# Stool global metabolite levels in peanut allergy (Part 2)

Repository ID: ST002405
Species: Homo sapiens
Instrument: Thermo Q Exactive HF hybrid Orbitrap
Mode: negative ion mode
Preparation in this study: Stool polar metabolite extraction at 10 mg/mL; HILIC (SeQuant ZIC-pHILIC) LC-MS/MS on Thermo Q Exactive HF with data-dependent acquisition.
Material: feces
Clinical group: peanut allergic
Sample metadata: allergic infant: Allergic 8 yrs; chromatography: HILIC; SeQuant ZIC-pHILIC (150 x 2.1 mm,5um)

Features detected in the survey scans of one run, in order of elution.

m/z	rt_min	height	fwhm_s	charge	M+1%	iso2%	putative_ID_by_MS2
325.1842	2.79	3.1e7	15	1	13	3	C18H29O3S-
339.1997	2.79	1.3e7	16	1	17	5
281.1657	2.79	2.7e6	24	1	21	-
450.3587	2.79	8.7e5	19	1	37	-
101.0232	2.79	8.4e5	15	-	-	-
283.3499	2.79	6.8e5	13	-	-	-
354.3009	2.79	5.1e5	27	-	-	-
392.3166	2.79	4.2e5	15	-	-	-
369.3004	2.79	4.1e5	12	-	-	-
387.1845	2.79	4.0e5	15	-	-	-
565.5203	2.79	3.9e5	11	-	-	-
535.4725	2.79	3.4e5	11	-	-	-
440.3014	2.79	3.4e5	23	-	-	-
383.3171	2.79	3.2e5	15	-	-	-
281.2486	2.82	7.3e8	17	1	20	1
283.2640	2.82	8.0e7	19	1	15	1
311.1686	2.82	3.2e7	15	1	13	3	C17H27O3S-
379.2851	2.82	8.8e6	17	1	24	2
563.5042	2.82	2.3e6	13	1	55	-
255.3063	2.82	1.9e6	15	1	15	-
339.2326	2.82	1.8e6	13	1	27	-
279.3170	2.82	1.7e6	13	1	12	-
295.2637	2.82	1.5e6	17	1	22	-
73.0283	2.82	1.4e6	19	-	-	-
661.5412	2.82	1.4e6	13	1	64	-
537.4886	2.82	1.0e6	13	1	54	-
659.5250	2.82	1.0e6	11	1	44	-
353.2695	2.82	1.0e6	19	1	20	-
423.2748	2.82	7.7e5	15	-	-	-
307.2637	2.82	7.5e5	11	-	-	-
301.2381	2.82	6.1e5	17	-	-	-
493.2932	2.82	5.2e5	13	-	-	-
403.2848	2.82	4.6e5	13	-	-	-
373.1687	2.82	4.2e5	15	-	-	-
309.1531	2.82	4.1e5	7	-	-	-
183.0103	2.82	3.9e5	13	-	-	-
633.5089	2.82	3.6e5	11	-	-	-
329.2693	2.82	3.2e5	11	-	-	-
255.2329	2.85	2.2e8	17	1	16	1
279.2332	2.85	2.0e8	17	1	17	-
297.1527	2.85	1.2e7	13	1	14	-
275.2382	2.85	5.9e6	21	1	20	-
319.2640	2.85	4.0e6	19	-	-	-	C21H35O2-
269.2487	2.85	3.5e6	17	1	21	-
267.2329	2.85	3.3e6	17	1	18	-
327.2539	2.85	2.4e6	17	1	22	-
377.2697	2.85	2.2e6	19	1	28	-
381.3007	2.85	2.0e6	13	1	37	-
317.2482	2.85	1.7e6	19	1	19	-
561.4885	2.85	1.2e6	11	1	51	-
280.1327	2.85	9.4e5	8	-	-	-
282.3711	2.85	9.2e5	10	-	-	-
619.5309	2.85	8.7e5	13	1	35	-
635.5259	2.85	7.6e5	9	-	-	-
333.2436	2.85	7.5e5	19	-	-	-
289.2170	2.85	7.3e5	17	-	-	-
328.2493	2.85	7.1e5	17	-	-	-
421.2601	2.85	6.5e5	13	-	-	-
357.3008	2.85	6.3e5	8	-	-	-
436.3431	2.85	6.1e5	19	1	21	-
467.2771	2.85	5.9e5	19	1	22	-
411.2748	2.85	5.5e5	17	-	-	-
323.1685	2.85	5.3e5	11	-	-	-
483.2723	2.85	5.2e5	13	-	-	-
445.3319	2.85	5.0e5	11	-	-	-
258.1912	2.85	4.7e5	21	-	-	-
663.5555	2.85	4.2e5	11	-	-	-
283.1766	2.85	4.1e5	18	-	-	-
368.2805	2.85	4.1e5	8	-	-	-
481.2993	2.85	4.0e5	18	-	-	-
469.2579	2.85	3.8e5	15	-	-	-
295.7294	2.85	3.5e5	21	-	-	-
86.3582	2.85	3.3e5	13	-	-	-
461.3269	2.85	3.2e5	23	-	-	-
241.2172	2.88	4.6e7	17	1	11	1
277.2540	2.88	3.8e7	19	1	14	-
253.2173	2.88	3.5e7	15	1	12	-
297.2434	2.88	1.8e7	15	1	14	-
281.1620	2.88	4.9e6	13	1	20	-
267.1512	2.88	2.1e6	17	-	-	-
255.1582	2.88	1.6e6	13	-	-	-
279.1476	2.88	1.5e6	15	1	9	26
392.2799	2.88	1.3e6	17	1	29	-
341.3058	2.88	9.0e5	16	1	15	-
249.2222	2.88	8.6e5	17	-	-	-
395.2802	2.88	8.3e5	12	-	-	-
279.2692	2.88	7.4e5	17	-	-	-
308.1189	2.88	6.0e5	13	-	-	-
448.3426	2.88	5.0e5	19	-	-	-
535.3093	2.88	4.6e5	12	-	-	-
393.2646	2.88	4.3e5	10	-	-	-
637.5397	2.88	4.2e5	8	-	-	-
245.1833	2.88	3.0e5	13	-	-	-
299.2591	2.92	2.0e8	15	1	18	1
227.2014	2.92	3.9e7	15	1	10	1
295.2277	2.92	3.0e6	17	1	22	-
213.1856	2.92	2.8e6	12	-	-	-
269.2121	2.92	1.5e6	15	1	10	-
251.2382	2.92	1.5e6	19	1	21	-
291.2329	2.92	9.7e5	19	1	30	-
335.2592	2.92	9.6e5	19	1	37	-
293.2121	2.92	8.5e5	15	-	-	-
225.1856	2.92	7.5e5	14	-	-	-
101.0235	2.92	6.1e5	14	-	-	-
254.1889	2.92	5.8e5	12	-	-	-
139.0505	2.92	5.5e5	17	-	-	-
509.2886	2.92	5.1e5	12	-	-	-
268.2044	2.92	4.3e5	15	-	-	-
621.5457	2.92	4.2e5	8	-	-	-
593.5155	2.92	4.0e5	8	-	-	-
363.2542	2.92	3.9e5	19	-	-	-
241.1489	2.92	3.9e5	12	-	-	-
499.3100	2.92	3.4e5	17	-	-	-
277.3367	2.92	3.3e5	11	-	-	-
253.2892	2.92	3.0e5	10	-	-	-
271.2280	2.95	1.1e7	16	1	14	-
339.2903	2.95	1.1e7	18	1	20	2
313.2747	2.95	3.4e6	18	1	18	-
311.2590	2.95	2.1e6	18	1	19	-
303.2327	2.95	1.5e6	21	-	-	-
325.2380	2.95	1.4e6	17	1	23	-
257.1759	2.95	1.3e6	14	1	20	-
337.2745	2.95	1.3e6	16	1	23	-
311.2226	2.95	1.1e6	16	1	18	-
320.2677	2.95	9.2e5	19	-	-	-
351.2536	2.95	7.2e5	19	-	-	-
293.2488	2.95	7.1e5	18	-	-	-
226.1119	2.95	6.3e5	14	2	42	-
515.3041	2.95	6.3e5	14	-	-	-
243.1963	2.95	5.7e5	16	-	-	-
239.2015	2.95	5.3e5	15	-	-	-
466.3165	2.95	5.2e5	14	-	-	-
326.3063	2.95	4.9e5	17	-	-	-
309.2432	2.95	4.9e5	16	-	-	-
434.3270	2.95	4.7e5	12	-	-	-
293.1761	2.95	4.6e5	12	-	-	-
406.2958	2.95	4.5e5	14	-	-	-
307.2276	2.95	4.0e5	18	-	-	-
305.2487	2.95	3.9e5	17	-	-	-
342.2650	2.95	3.9e5	12	-	-	-
369.2646	2.95	3.2e5	22	-	-	-
489.3584	2.95	3.1e5	16	-	-	-
355.2644	2.95	3.0e5	10	-	-	-
417.3010	2.95	3.0e5	17	-	-	-
398.2909	2.95	2.9e5	14	-	-	-
199.1699	2.98	2.3e7	12	1	8	-
315.2902	2.98	2.8e6	18	1	27	-
281.3354	2.98	2.3e6	12	1	20	-
299.2019	2.98	1.9e6	16	1	24	-
253.1809	2.98	1.5e6	14	2	26	-
315.2540	2.98	1.3e6	14	1	17	-
299.1680	2.98	9.6e5	14	-	-	-
299.3545	2.98	9.4e5	12	-	-	-
255.1612	2.98	9.2e5	23	-	-	-
267.1964	2.98	8.0e5	19	2	57	-
255.3079	2.98	8.0e5	12	-	-	-
355.2854	2.98	7.8e5	23	1	26	41
275.1946	2.98	7.8e5	18	2	35	-
394.2956	2.98	7.4e5	18	1	26	-
279.3193	2.98	6.8e5	12	-	-	-
279.1512	2.98	6.6e5	23	-	-	-
267.6530	2.98	6.4e5	17	-	-	-
408.3116	2.98	6.3e5	16	1	31	-
266.1887	2.98	4.7e5	22	-	-	-
244.1755	2.98	4.0e5	16	-	-	-
429.2855	2.98	3.5e5	12	-	-	-
241.1808	2.98	3.5e5	14	-	-	-
257.2120	2.98	3.3e5	14	-	-	-
253.2536	2.98	3.3e5	12	-	-	-
419.2919	2.98	3.3e5	14	-	-	-
505.3537	2.98	2.9e5	16	-	-	-
373.2748	3.02	3.7e6	16	1	25	-
285.2434	3.02	2.5e6	18	1	21	-
239.1650	3.02	1.2e6	18	2	24	-
385.1688	3.02	1.1e6	14	1	21	-
298.2751	3.02	1.1e6	18	-	-	-
252.1730	3.02	6.5e5	16	2	28	-
457.2231	3.02	5.8e5	16	-	-	-
238.1573	3.02	5.5e5	25	-	-	-
479.3372	3.02	3.6e5	14	1	34	-
130.0865	3.02	3.3e5	30	-	-	-
507.3703	3.02	3.1e5	12	-	-	-
171.1385	3.05	3.6e6	12	1	9	-
455.3530	3.05	3.0e6	23	1	31	-
313.2384	3.05	1.3e6	20	1	20	-
240.1728	3.05	6.6e5	22	2	35	-
215.1650	3.05	6.4e5	14	-	-	-
185.1543	3.05	4.7e5	16	-	-	-
230.1596	3.05	3.1e5	22	-	-	-
283.2279	3.08	2.3e6	16	1	17	-	Avocadyne, C17H32O3 [M-H]-
179.0906	3.08	7.2e5	12	2	24	-
359.1897	3.08	4.6e5	14	-	-	-
387.2540	3.08	4.5e5	15	1	31	-
345.2183	3.08	4.1e5	16	-	-	-
262.1862	3.08	3.8e5	19	-	-	-
262.1451	3.08	3.7e5	12	-	-	-
275.1490	3.08	3.1e5	21	2	35	-
157.1227	3.12	2.7e6	13	1	6	-
523.3636	3.12	3.5e5	17	1	32	-
425.2908	3.12	3.4e5	22	-	-	-
